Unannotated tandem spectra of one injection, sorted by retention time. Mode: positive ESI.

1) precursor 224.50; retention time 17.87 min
Product m/z | 79.054 | 91.053 | 93.069 | 145.104 | 149.023 | 159.067 | 165.056 | 177.127 | 179.143 | 205.159 | 207.168 | 217.110 | 220.181 | 222.116
int | 15 | 17 | 18 | 15 | 66 | 16 | 21 | 26 | 100 | 66 | 21 | 20 | 31 | 18

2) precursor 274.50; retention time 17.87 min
Product m/z | 57.069 | 67.053 | 81.070 | 95.084 | 109.100 | 121.026 | 149.023 | 150.026 | 201.047 | 205.085 | 221.116 | 253.216 | 256.300 | 270.315
int | 5 | 7 | 9 | 7 | 4 | 4 | 100 | 8 | 4 | 6 | 7 | 3 | 9 | 23

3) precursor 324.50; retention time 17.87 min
Product m/z | 91.053 | 112.896 | 119.086 | 147.080 | 148.083 | 212.238 | 279.232 | 289.217 | 295.226 | 301.145 | 304.299 | 305.301 | 313.237 | 319.226
int | 8 | 8 | 10 | 100 | 16 | 8 | 17 | 10 | 9 | 10 | 55 | 11 | 11 | 8

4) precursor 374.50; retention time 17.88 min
Product m/z | 129.059 | 147.080 | 149.024 | 335.283 | 337.274 | 351.194 | 353.216 | 355.073 | 363.276 | 365.155 | 365.218 | 365.268 | 371.110 | 371.321
int | 34 | 70 | 100 | 30 | 31 | 37 | 35 | 35 | 38 | 48 | 23 | 41 | 44 | 24

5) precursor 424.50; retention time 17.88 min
Product m/z | 60.082 | 85.029 | 144.103 | 147.079 | 151.098 | 279.234 | 319.288 | 320.290 | 336.315 | 357.238 | 377.286 | 395.294 | 409.284 | 413.307
int | 12 | 100 | 18 | 12 | 21 | 17 | 73 | 21 | 21 | 30 | 14 | 33 | 22 | 14

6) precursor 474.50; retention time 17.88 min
Product m/z | 104.106 | 124.998 | 184.072 | 185.076 | 313.271 | 339.288 | 341.016 | 343.015 | 429.089 | 445.116 | 446.123 | 447.346 | 451.340 | 462.295
int | 24 | 5 | 100 | 7 | 9 | 13 | 10 | 5 | 6 | 11 | 5 | 5 | 6 | 8

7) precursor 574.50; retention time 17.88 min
Product m/z | 104.106 | 184.073 | 501.240 | 550.623 | 552.348 | 560.308 | 561.331 | 562.327 | 563.330 | 567.157 | 568.166 | 569.320 | 570.349 | 571.355
int | 11 | 12 | 22 | 8 | 8 | 100 | 100 | 38 | 17 | 27 | 13 | 18 | 61 | 24

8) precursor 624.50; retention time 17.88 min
Product m/z | 355.072 | 356.071 | 534.300 | 557.176 | 608.313 | 609.310 | 610.185 | 611.185 | 612.186 | 614.181 | 616.180 | 617.178 | 618.173 | 621.362
int | 24 | 10 | 10 | 10 | 17 | 13 | 37 | 30 | 18 | 15 | 100 | 48 | 13 | 15

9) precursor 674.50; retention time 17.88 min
Product m/z | 429.091 | 534.294 | 560.318 | 616.179 | 617.180 | 653.382 | 654.139 | 657.352 | 662.418 | 664.156 | 665.385 | 666.390 | 667.393 | 671.467
int | 25 | 23 | 15 | 100 | 36 | 15 | 29 | 16 | 13 | 15 | 80 | 22 | 19 | 14

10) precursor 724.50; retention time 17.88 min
Product m/z | 184.074 | 534.298 | 560.317 | 682.466 | 700.420 | 701.352 | 702.496 | 703.573 | 704.580 | 705.566 | 708.417 | 709.417 | 710.412 | 711.445
int | 79 | 12 | 10 | 10 | 9 | 9 | 12 | 100 | 46 | 20 | 13 | 44 | 15 | 11

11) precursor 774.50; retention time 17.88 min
Product m/z | 184.070 | 534.297 | 560.308 | 750.501 | 753.444 | 754.451 | 755.445 | 756.547 | 758.223 | 759.222 | 759.521 | 763.332 | 767.528 | 771.474
int | 50 | 25 | 37 | 29 | 100 | 54 | 24 | 60 | 50 | 37 | 34 | 24 | 45 | 25

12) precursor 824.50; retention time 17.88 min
Product m/z | 131.070 | 184.073 | 534.296 | 804.567 | 805.587 | 806.564 | 807.593 | 808.526 | 808.593 | 812.555 | 813.473 | 815.463 | 818.493 | 820.563
int | 12 | 23 | 15 | 100 | 34 | 67 | 14 | 21 | 15 | 13 | 18 | 13 | 15 | 20

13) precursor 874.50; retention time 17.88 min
Product m/z | 475.165 | 534.297 | 560.311 | 616.174 | 620.457 | 851.469 | 854.428 | 857.523 | 858.503 | 860.507 | 864.525 | 864.589 | 869.492 | 871.481
int | 50 | 70 | 97 | 60 | 46 | 68 | 47 | 100 | 69 | 64 | 49 | 60 | 47 | 47

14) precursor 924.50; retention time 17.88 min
Product m/z | 475.149 | 518.330 | 534.302 | 560.313 | 616.181 | 692.393 | 694.374 | 901.533 | 906.530 | 911.489 | 912.414 | 916.573 | 920.545 | 922.010
int | 56 | 52 | 63 | 100 | 65 | 52 | 60 | 60 | 56 | 49 | 49 | 49 | 58 | 69

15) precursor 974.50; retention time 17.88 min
Product m/z | 475.145 | 534.299 | 560.315 | 616.174 | 617.185 | 952.497 | 956.599 | 957.418 | 958.141 | 959.604 | 964.289 | 964.347 | 965.303 | 972.136
int | 36 | 100 | 65 | 97 | 60 | 41 | 72 | 42 | 47 | 42 | 78 | 47 | 57 | 44

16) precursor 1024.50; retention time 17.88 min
Product m/z | 475.147 | 534.291 | 535.283 | 560.304 | 1000.932 | 1007.586 | 1010.350 | 1010.632 | 1012.604 | 1017.666 | 1019.586 | 1020.723 | 1021.581 | 1022.414
int | 42 | 100 | 37 | 96 | 41 | 39 | 37 | 42 | 50 | 34 | 34 | 44 | 43 | 37

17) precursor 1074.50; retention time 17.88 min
Product m/z | 475.150 | 535.289 | 560.311 | 940.183 | 988.159 | 1052.365 | 1059.614 | 1060.630 | 1061.559 | 1062.540 | 1066.413 | 1069.433 | 1069.534 | 1070.573
int | 57 | 54 | 100 | 40 | 46 | 47 | 84 | 40 | 42 | 63 | 37 | 37 | 40 | 53

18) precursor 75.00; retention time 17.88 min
Product m/z | 51.023 | 53.001 | 53.039 | 55.050 | 58.024 | 59.048 | 60.045 | 60.076 | 61.027 | 62.026 | 69.043 | 70.065 | 72.082 | 73.062
int | 3 | 13 | 7 | 4 | 6 | 100 | 10 | 7 | 12 | 4 | 20 | 4 | 6 | 3

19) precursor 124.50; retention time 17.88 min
Product m/z | 58.065 | 59.049 | 59.073 | 65.040 | 72.082 | 73.065 | 77.038 | 91.054 | 93.061 | 108.080 | 118.087 | 119.088 | 121.032 | 122.096
int | 30 | 33 | 13 | 21 | 13 | 24 | 14 | 12 | 9 | 9 | 100 | 26 | 13 | 17

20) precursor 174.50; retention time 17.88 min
Product m/z | 73.066 | 93.063 | 107.050 | 135.044 | 135.106 | 149.025 | 150.027 | 152.142 | 157.104 | 158.155 | 159.065 | 162.105 | 163.039 | 170.097
int | 20 | 25 | 16 | 37 | 25 | 56 | 16 | 18 | 19 | 100 | 16 | 21 | 25 | 22

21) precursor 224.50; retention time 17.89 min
Product m/z | 91.053 | 93.069 | 95.084 | 123.080 | 145.099 | 149.023 | 159.064 | 165.054 | 179.142 | 205.158 | 206.159 | 219.171 | 220.182 | 222.111
int | 20 | 23 | 16 | 16 | 18 | 76 | 27 | 17 | 100 | 85 | 17 | 26 | 19 | 17

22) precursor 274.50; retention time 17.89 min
Product m/z | 57.069 | 67.053 | 81.069 | 95.084 | 121.026 | 123.116 | 149.023 | 150.025 | 201.044 | 205.083 | 221.115 | 253.219 | 256.298 | 270.314
int | 5 | 8 | 9 | 10 | 4 | 4 | 100 | 11 | 4 | 9 | 8 | 5 | 11 | 22

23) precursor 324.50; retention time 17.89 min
Product m/z | 91.053 | 112.894 | 119.084 | 147.080 | 148.083 | 277.214 | 279.233 | 295.225 | 304.301 | 305.301 | 307.198 | 312.320 | 317.114 | 319.228
int | 10 | 10 | 13 | 100 | 9 | 8 | 16 | 11 | 58 | 15 | 11 | 9 | 10 | 11

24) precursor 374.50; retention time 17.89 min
Product m/z | 126.023 | 147.081 | 148.084 | 149.024 | 335.277 | 349.263 | 351.200 | 355.069 | 356.072 | 357.231 | 359.326 | 364.251 | 365.237 | 371.110
int | 28 | 57 | 29 | 100 | 34 | 40 | 64 | 45 | 28 | 29 | 27 | 29 | 44 | 44

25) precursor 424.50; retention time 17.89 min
Product m/z | 85.029 | 133.086 | 144.100 | 151.097 | 263.235 | 279.236 | 319.283 | 320.288 | 336.313 | 357.239 | 367.295 | 395.289 | 401.325 | 413.299
int | 100 | 22 | 15 | 19 | 16 | 26 | 87 | 21 | 24 | 33 | 14 | 39 | 15 | 22

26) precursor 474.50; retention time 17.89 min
Product m/z | 104.108 | 184.073 | 185.077 | 313.274 | 339.290 | 341.019 | 429.085 | 445.123 | 447.348 | 459.172 | 461.301 | 462.293 | 463.309 | 467.273
int | 25 | 100 | 9 | 8 | 19 | 10 | 9 | 12 | 10 | 7 | 7 | 13 | 8 | 7

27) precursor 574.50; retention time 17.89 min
Product m/z | 104.107 | 184.074 | 227.201 | 501.237 | 560.315 | 561.332 | 562.327 | 563.334 | 567.167 | 567.316 | 568.164 | 569.316 | 570.355 | 571.363
int | 8 | 10 | 6 | 23 | 100 | 75 | 31 | 16 | 19 | 7 | 7 | 15 | 39 | 15

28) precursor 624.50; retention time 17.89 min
Product m/z | 227.201 | 355.072 | 356.074 | 560.311 | 608.306 | 609.323 | 610.184 | 611.185 | 612.181 | 614.178 | 616.177 | 617.184 | 618.184 | 621.359
int | 16 | 29 | 11 | 17 | 20 | 12 | 41 | 27 | 18 | 14 | 100 | 49 | 13 | 20

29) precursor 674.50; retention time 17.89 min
Product m/z | 560.315 | 616.173 | 617.178 | 638.150 | 654.127 | 655.134 | 655.362 | 657.321 | 658.381 | 659.339 | 662.459 | 665.392 | 666.404 | 668.404
int | 16 | 100 | 44 | 15 | 34 | 21 | 16 | 18 | 18 | 20 | 16 | 59 | 26 | 17

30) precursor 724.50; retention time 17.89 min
Product m/z | 184.073 | 560.308 | 701.145 | 701.388 | 702.320 | 703.572 | 704.573 | 705.579 | 707.359 | 709.413 | 710.421 | 712.434 | 713.360 | 721.394
int | 70 | 10 | 8 | 8 | 8 | 100 | 41 | 17 | 11 | 26 | 8 | 10 | 7 | 8

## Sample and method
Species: Homo sapiens
Mass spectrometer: TripleTOF 5600+
Study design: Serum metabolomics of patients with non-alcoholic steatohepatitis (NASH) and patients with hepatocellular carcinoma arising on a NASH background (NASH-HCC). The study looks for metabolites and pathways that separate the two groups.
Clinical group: NASH with hepatocellular carcinoma
Method: SWATH positive mode
Material: serum
Project: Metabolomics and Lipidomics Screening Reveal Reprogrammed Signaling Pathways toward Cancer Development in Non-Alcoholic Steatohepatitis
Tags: NASH, HCC, Cancer, Metabolomics
Repository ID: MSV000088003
